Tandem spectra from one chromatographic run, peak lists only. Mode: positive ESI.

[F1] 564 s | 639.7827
637.4154 (68)
636.4146 (50)
523.3118 (41)
447.2989 (56)
389.2547 (46)
349.1854 (45)
175.1358 (100)
157.1261 (51)
133.0896 (59)
117.0946 (89)
115.0771 (56)
99.0847 (71)
89.0636 (51)
87.0474 (64)

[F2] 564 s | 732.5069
729.4993 (38)
728.9987 (39)
678.4443 (28)
678.1033 (29)
233.1799 (35)
175.1360 (73)
166.1310 (19)
157.1252 (57)
133.0892 (43)
117.0941 (100)
115.0789 (42)
108.0901 (66)
99.0846 (35)
87.0474 (42)

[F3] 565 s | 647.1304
645.0831 (37)
644.7524 (63)
644.4214 (100)
644.0831 (88)
563.3660 (26)
505.3331 (42)
447.2917 (50)
389.2509 (52)
349.1845 (25)
175.1350 (35)
157.1248 (27)
133.0885 (29)
117.0948 (58)
99.0843 (25)

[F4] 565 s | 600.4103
598.8965 (57)
505.3327 (58)
447.2948 (100)
429.2854 (45)
389.2498 (62)
361.1879 (37)
175.1359 (94)
157.1260 (40)
117.0933 (100)
108.0896 (47)
103.0431 (46)
99.0844 (67)
89.0624 (38)
87.0491 (43)

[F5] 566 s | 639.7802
637.4290 (45)
581.3495 (42)
523.3092 (53)
465.2672 (46)
447.2902 (60)
389.2509 (79)
349.1815 (47)
233.1778 (45)
175.1358 (61)
133.0897 (56)
117.0944 (100)
115.0784 (57)
108.0892 (45)
87.0480 (62)

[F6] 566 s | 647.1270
645.0937 (42)
644.7519 (60)
644.4219 (100)
644.0826 (87)
625.0806 (49)
563.3699 (43)
505.3307 (90)
447.2908 (94)
389.2462 (83)
349.1847 (50)
331.2029 (48)
175.1341 (49)
133.0891 (71)
117.0947 (73)

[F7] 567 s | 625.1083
623.0310 (18)
622.0294 (100)
595.3672 (4)
540.0085 (11)
537.3261 (4)
477.9881 (4)
447.2935 (4)
421.2386 (4)
389.2510 (4)
305.1610 (4)
175.1345 (7)
117.0947 (10)
115.0792 (4)
108.0898 (5)

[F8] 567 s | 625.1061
623.0364 (15)
622.0290 (100)
540.0067 (14)
479.2821 (5)
447.2950 (6)
421.2439 (6)
389.2519 (5)
363.2008 (6)
175.1360 (9)
133.0897 (5)
117.0946 (10)
115.0789 (6)
99.0836 (7)
87.0478 (5)

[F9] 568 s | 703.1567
700.1083 (64)
697.4363 (37)
653.4069 (35)
648.7648 (45)
435.2554 (36)
184.0755 (52)
177.1154 (54)
175.1358 (75)
157.1244 (51)
133.0898 (86)
117.0949 (100)
115.0776 (64)
99.0824 (46)
87.0474 (38)

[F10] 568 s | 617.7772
615.7377 (38)
615.4009 (76)
615.0693 (100)
614.7330 (97)
461.2881 (23)
447.2951 (43)
432.2736 (25)
389.2529 (41)
377.2128 (25)
319.1757 (22)
313.2030 (23)
175.1360 (38)
133.0892 (32)
117.0950 (48)

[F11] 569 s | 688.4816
686.0987 (33)
685.7714 (49)
685.4498 (53)
684.9664 (33)
447.2903 (36)
405.2497 (31)
177.1156 (40)
175.1351 (68)
157.1243 (32)
133.0883 (58)
117.0940 (100)
115.0776 (33)
99.0849 (44)
87.0473 (32)

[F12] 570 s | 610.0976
563.3774 (49)
551.3387 (40)
505.3319 (60)
493.3013 (48)
447.2925 (55)
435.2571 (49)
389.2516 (45)
377.2162 (35)
319.1761 (41)
175.1355 (48)
157.1258 (42)
117.0947 (100)
108.0897 (53)
99.0838 (37)

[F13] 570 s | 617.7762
615.4043 (51)
615.0735 (77)
614.7359 (80)
505.3342 (48)
461.2913 (42)
447.2941 (70)
432.2728 (49)
389.2532 (100)
377.2162 (38)
371.2411 (35)
319.1722 (38)
175.1353 (65)
117.0948 (80)
115.0777 (48)

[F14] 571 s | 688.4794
686.1024 (48)
685.7709 (47)
685.4391 (49)
685.2170 (53)
684.9691 (43)
233.1774 (53)
177.1153 (53)
175.1370 (85)
157.1257 (59)
133.0896 (100)
117.0948 (81)
115.0794 (72)
99.0843 (56)
87.0470 (59)

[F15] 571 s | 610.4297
563.3779 (56)
505.3363 (75)
493.3096 (46)
447.2948 (100)
435.2593 (41)
389.2486 (86)
377.2157 (66)
233.1744 (49)
175.1360 (73)
157.1270 (56)
133.0902 (51)
117.0947 (86)
115.0787 (47)
87.0486 (56)

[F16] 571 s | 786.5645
732.8155 (34)
732.4873 (58)
732.1482 (54)
679.4604 (49)
621.4180 (51)
563.3768 (62)
505.3354 (61)
447.2950 (57)
389.2536 (46)
233.1767 (39)
175.1361 (60)
157.1260 (38)
117.0942 (100)
99.0842 (37)

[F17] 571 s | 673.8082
672.1856 (100)
671.9357 (63)
671.4305 (29)
671.0938 (43)
670.7578 (27)
435.2574 (22)
389.2498 (21)
175.1363 (57)
157.1255 (22)
117.0947 (93)
115.0795 (33)
99.0838 (25)
89.0633 (25)
87.0480 (34)

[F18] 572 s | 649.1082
629.7551 (47)
625.4153 (40)
625.0810 (54)
624.7535 (84)
505.3344 (87)
447.2933 (98)
389.2504 (60)
233.1773 (56)
175.1356 (81)
157.1270 (62)
133.0899 (42)
117.0940 (100)
115.0786 (46)
99.0836 (47)

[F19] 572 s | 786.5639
766.8439 (53)
766.5101 (55)
766.1717 (44)
737.5007 (61)
732.4893 (59)
679.4639 (54)
621.4191 (71)
563.3767 (72)
505.3343 (98)
447.2939 (100)
389.2533 (59)
233.1796 (48)
175.1357 (92)
117.0942 (97)

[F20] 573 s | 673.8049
672.1865 (100)
671.9378 (47)
621.4194 (20)
447.2936 (26)
419.2656 (27)
233.1792 (30)
175.1344 (44)
157.1252 (35)
133.0900 (35)
117.0943 (71)
115.0796 (30)
108.0897 (20)
99.0847 (20)
87.0481 (30)

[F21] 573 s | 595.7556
563.3764 (50)
505.3365 (57)
449.2766 (45)
447.2931 (79)
391.2337 (65)
389.2542 (100)
313.1983 (38)
233.1790 (42)
175.1362 (66)
157.1250 (38)
117.0946 (80)
108.0899 (41)
99.0851 (38)
87.0485 (61)

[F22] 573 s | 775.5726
737.5037 (40)
717.8129 (31)
679.4617 (50)
621.4180 (56)
563.3786 (69)
505.3365 (84)
447.2938 (100)
389.2532 (88)
331.2110 (32)
233.1758 (42)
186.1266 (36)
175.1357 (65)
157.1261 (34)
117.0942 (69)

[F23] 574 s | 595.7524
563.3751 (50)
507.3104 (32)
505.3395 (82)
447.2935 (92)
391.2274 (49)
389.2516 (63)
371.2424 (37)
175.1354 (86)
157.1268 (34)
142.9440 (37)
117.0952 (100)
115.0776 (39)
99.0838 (45)
87.0474 (61)

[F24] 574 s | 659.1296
656.7500 (39)
656.4232 (45)
505.3394 (40)
463.2914 (44)
389.2515 (56)
233.1792 (47)
177.1149 (54)
175.1363 (81)
157.1232 (43)
133.0904 (75)
117.0943 (100)
115.0783 (40)
99.0837 (55)
87.0475 (56)

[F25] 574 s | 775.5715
737.5034 (41)
679.4619 (53)
621.4200 (64)
563.3782 (69)
505.3368 (77)
447.2949 (100)
389.2524 (85)
331.2108 (30)
233.1770 (34)
186.1279 (32)
175.1352 (60)
157.1240 (32)
117.0942 (73)
115.0789 (33)

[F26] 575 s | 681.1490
679.4491 (46)
679.1102 (51)
678.7827 (62)
678.4482 (83)
678.1053 (76)
659.1083 (61)
563.3764 (45)
505.3312 (54)
469.2890 (46)
447.2922 (66)
389.2470 (44)
175.1353 (54)
157.1249 (44)
117.0943 (100)

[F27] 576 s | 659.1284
581.3517 (44)
563.3789 (50)
523.3068 (45)
505.3348 (61)
447.2947 (77)
389.2534 (50)
233.1794 (51)
175.1347 (83)
157.1264 (64)
133.0889 (66)
117.0941 (100)
115.0784 (46)
99.0840 (49)
87.0481 (86)

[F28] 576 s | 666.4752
664.4335 (52)
664.0966 (54)
663.7681 (100)
663.4335 (92)
644.1022 (39)
621.4147 (37)
563.3622 (37)
505.3265 (47)
447.2897 (62)
389.2462 (52)
349.1837 (35)
175.1364 (55)
133.0893 (35)
117.0946 (77)

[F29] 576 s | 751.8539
737.4933 (54)
737.1564 (74)
736.8251 (56)
698.1278 (63)
697.7883 (77)
697.4531 (87)
177.1163 (53)
175.1360 (62)
157.1260 (89)
133.0883 (57)
117.0934 (100)
115.0790 (57)
99.0840 (98)
87.0481 (50)

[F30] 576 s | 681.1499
679.4460 (54)
678.7787 (45)
678.4404 (44)
678.1083 (47)
659.4406 (40)
659.1073 (100)
658.7722 (81)
505.3342 (35)
447.2909 (53)
440.2693 (32)
393.2120 (38)
389.2530 (33)
175.1362 (45)
117.0939 (58)

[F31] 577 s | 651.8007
650.1714 (91)
649.9208 (66)
649.7650 (44)
649.4278 (74)
649.0928 (89)
648.7580 (100)
483.3090 (27)
447.2929 (33)
425.2643 (29)
389.2520 (39)
175.1356 (33)
157.1246 (31)
133.0892 (31)
117.0940 (48)

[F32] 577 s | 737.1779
735.4999 (57)
734.4726 (44)
683.4431 (44)
683.1165 (42)
682.7800 (47)
177.1120 (45)
175.1356 (57)
157.1248 (48)
133.0894 (60)
117.0933 (100)
115.0797 (43)
99.0851 (44)
89.0629 (50)
87.0485 (48)

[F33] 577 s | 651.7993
650.1694 (77)
649.9219 (76)
649.4252 (93)
649.0896 (100)
648.7548 (90)
505.3379 (49)
454.2859 (56)
447.2920 (60)
389.2503 (52)
175.1352 (60)
157.1242 (50)
133.0894 (56)
117.0938 (79)
115.0777 (44)

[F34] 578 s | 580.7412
563.3788 (51)
535.3420 (31)
505.3336 (84)
453.2958 (37)
447.2932 (100)
389.2535 (62)
331.2098 (35)
313.2061 (39)
175.1337 (76)
157.1244 (31)
117.0936 (65)
115.0769 (51)
108.0894 (47)
99.0869 (36)

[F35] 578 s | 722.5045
719.7936 (35)
719.4682 (53)
673.7769 (43)
668.4375 (46)
668.1080 (59)
463.2879 (36)
177.1148 (34)
175.1362 (49)
157.1239 (35)
133.0885 (52)
117.0941 (100)
115.0785 (36)
108.0879 (31)
87.0482 (44)

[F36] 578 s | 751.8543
737.4964 (62)
736.8256 (91)
697.7844 (51)
679.4680 (51)
621.4156 (51)
563.3705 (56)
505.3306 (63)
389.2499 (51)
175.1362 (75)
157.1227 (61)
133.0898 (52)
117.0933 (100)
99.0833 (51)
87.0485 (54)

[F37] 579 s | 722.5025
719.4549 (50)
668.4365 (69)
668.1046 (89)
667.7916 (39)
463.2874 (38)
389.2407 (37)
177.1155 (47)
175.1357 (77)
157.1251 (60)
133.0886 (67)
117.0927 (100)
115.0785 (58)
99.0828 (59)
87.0473 (40)

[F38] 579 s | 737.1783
735.4974 (82)
722.4769 (49)
722.1417 (96)
683.4492 (71)
683.1115 (72)
682.7792 (64)
679.4594 (52)
447.2892 (61)
175.1342 (100)
157.1251 (76)
133.0877 (87)
117.0940 (82)
115.0779 (88)
99.0843 (82)

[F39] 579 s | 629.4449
627.9064 (100)
563.3713 (17)
447.2918 (19)
389.2517 (17)
377.2158 (17)
233.1782 (16)
175.1347 (34)
157.1249 (26)
133.0894 (17)
117.0941 (43)
115.0786 (22)
108.0892 (24)
99.0841 (16)
87.0478 (24)

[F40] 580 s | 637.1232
634.7526 (88)
634.4149 (90)
634.0784 (100)
505.3340 (68)
490.3111 (50)
461.2888 (57)
447.2939 (82)
432.2716 (58)
403.2494 (52)
389.2514 (74)
374.2298 (53)
175.1361 (65)
133.0888 (63)
117.0943 (85)

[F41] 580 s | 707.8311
705.4581 (50)
705.1175 (64)
653.4239 (48)
453.2884 (37)
449.2719 (47)
391.2294 (40)
233.1772 (41)
175.1347 (66)
157.1243 (61)
133.0883 (65)
117.0938 (100)
115.0795 (37)
99.0838 (52)
87.0490 (39)

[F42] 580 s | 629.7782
628.1575 (100)
627.9092 (91)
621.4197 (26)
505.3352 (33)
447.2925 (48)
435.2561 (24)
389.2538 (35)
233.1775 (23)
175.1353 (29)
157.1236 (28)
117.0937 (45)
115.0790 (22)
108.0891 (33)
87.0483 (33)

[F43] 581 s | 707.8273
705.1180 (41)
704.7961 (46)
653.7672 (39)
653.4192 (78)
449.2754 (38)
447.2945 (39)
177.1157 (58)
175.1368 (61)
157.1241 (44)
133.0879 (75)
117.0938 (100)
115.0794 (44)
89.0634 (54)
87.0482 (41)

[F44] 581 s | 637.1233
635.4147 (40)
634.7512 (53)
634.4178 (63)
634.0836 (72)
621.4194 (42)
563.3751 (46)
505.3343 (42)
461.2945 (55)
447.2933 (100)
432.2699 (52)
389.2513 (49)
377.2156 (38)
175.1366 (49)
117.0940 (65)

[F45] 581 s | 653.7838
630.0900 (53)
629.7552 (73)
629.4224 (79)
621.4192 (58)
563.3776 (44)
505.3324 (83)
447.2918 (96)
425.2629 (42)
389.2509 (100)
363.1984 (60)
313.1990 (51)
175.1353 (55)
157.1247 (49)
117.0939 (99)

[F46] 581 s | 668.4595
645.0988 (27)
644.7642 (51)
644.4318 (84)
644.0993 (100)
621.4068 (35)
615.0779 (24)
563.3685 (38)
505.3293 (47)
447.2915 (58)
389.2476 (48)
233.1762 (38)
175.1355 (47)
133.0882 (29)
117.0937 (75)

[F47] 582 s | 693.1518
691.4650 (68)
690.9717 (49)
690.4620 (56)
690.1072 (40)
681.4398 (40)
593.3836 (42)
233.1777 (41)
177.1151 (43)
175.1357 (67)
133.0895 (84)
117.0947 (100)
115.0791 (44)
99.0836 (39)
87.0477 (52)

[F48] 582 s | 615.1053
563.3819 (35)
505.3355 (58)
449.2726 (58)
447.2923 (91)
391.2303 (57)
389.2508 (88)
333.1874 (54)
175.1355 (78)
157.1259 (61)
117.0940 (100)
115.0779 (53)
108.0884 (84)
99.0847 (56)
87.0476 (64)

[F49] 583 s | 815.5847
813.2236 (39)
737.5009 (54)
679.4601 (55)
621.4174 (77)
563.3753 (74)
505.3351 (71)
447.2926 (74)
389.2516 (65)
233.1759 (50)
186.1269 (36)
175.1363 (58)
157.1254 (49)
117.0944 (100)
115.0782 (39)

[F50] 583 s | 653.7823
650.4373 (33)
630.0873 (43)
629.7545 (100)
629.4215 (88)
563.3712 (57)
505.3390 (47)
447.2907 (80)
438.2911 (32)
409.2654 (32)
389.2518 (78)
331.2084 (32)
305.1590 (34)
175.1341 (55)
117.0940 (75)

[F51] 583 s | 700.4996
698.4598 (45)
698.1197 (73)
697.7867 (76)
697.7034 (28)
697.4511 (100)
678.4532 (24)
644.7643 (33)
644.4298 (52)
644.0989 (46)
177.1135 (28)
175.1339 (34)
133.0877 (32)
117.0942 (54)
99.0834 (27)

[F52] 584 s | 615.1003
563.3767 (48)
505.3360 (71)
449.2745 (57)
447.2919 (100)
405.2470 (36)
389.2523 (64)
175.1348 (42)
157.1253 (45)
133.0898 (37)
117.0947 (98)
115.0785 (42)
108.0893 (66)
99.0846 (47)
87.0481 (49)

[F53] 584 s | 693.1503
691.4757 (69)
638.7484 (34)
505.3284 (38)
447.2902 (53)
389.2504 (35)
177.1162 (49)
175.1340 (64)
157.1248 (53)
133.0888 (49)
117.0944 (100)
115.0785 (64)
108.0901 (44)
99.0827 (56)
89.0646 (34)

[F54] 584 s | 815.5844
795.5460 (43)
756.5009 (50)
737.5020 (58)
679.4616 (56)
621.4179 (97)
563.3771 (91)
505.3363 (100)
447.2916 (92)
389.2514 (74)
233.1770 (47)
186.1274 (47)
175.1347 (64)
157.1070 (50)
117.0950 (89)

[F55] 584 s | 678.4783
676.4371 (30)
676.1943 (45)
675.9410 (88)
675.6887 (85)
675.4379 (100)
419.2619 (26)
233.1764 (25)
175.1360 (43)
157.1261 (37)
117.0939 (54)
115.0790 (26)
108.0894 (30)
99.0841 (31)
87.0490 (26)

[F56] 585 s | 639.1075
637.4236 (100)
619.4180 (38)
615.0848 (83)
614.7446 (90)
563.3795 (53)
505.3311 (77)
447.2939 (91)
432.2689 (42)
409.2803 (40)
389.2508 (68)
371.2389 (53)
175.1345 (42)
133.0881 (51)
117.0944 (69)

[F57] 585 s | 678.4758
676.1907 (44)
675.9387 (100)
675.6885 (94)
675.4353 (100)
505.3348 (32)
233.1775 (34)
177.1160 (30)
175.1346 (60)
157.1259 (41)
133.0892 (33)
117.0940 (88)
115.0786 (37)
99.0829 (31)
87.0477 (38)

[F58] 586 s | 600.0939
563.3779 (39)
505.3349 (59)
447.2932 (60)
405.2453 (48)
389.2527 (51)
347.2059 (38)
233.1764 (36)
175.1357 (85)
157.1245 (43)
117.0944 (100)
115.0779 (44)
108.0880 (68)
99.0846 (39)
87.0480 (61)

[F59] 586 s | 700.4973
698.4597 (32)
698.1243 (39)
697.4467 (50)
678.7883 (61)
678.4536 (100)
678.1214 (96)
563.3764 (34)
556.3492 (28)
505.3380 (28)
447.2890 (38)
411.2473 (28)
393.2119 (35)
389.2527 (34)
117.0943 (44)

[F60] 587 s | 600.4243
563.3735 (67)
505.3332 (60)
447.2961 (99)
405.2446 (45)
389.2500 (68)
347.2039 (35)
233.1783 (43)
175.1348 (66)
157.1255 (58)
117.0938 (100)
115.0793 (47)
108.0897 (54)
99.0846 (49)
87.0480 (63)

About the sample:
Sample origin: Mus musculus
Instrument: impact
Treatment: uninfected control
Method: LC-MS C18 positive ESI, maXis Impact
Infection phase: post
Latitude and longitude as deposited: 32.84 N, 117.26 W
Health: healthy
Time: day 64 post-infection
Extract: 50% methanol
Material: feces
MassIVE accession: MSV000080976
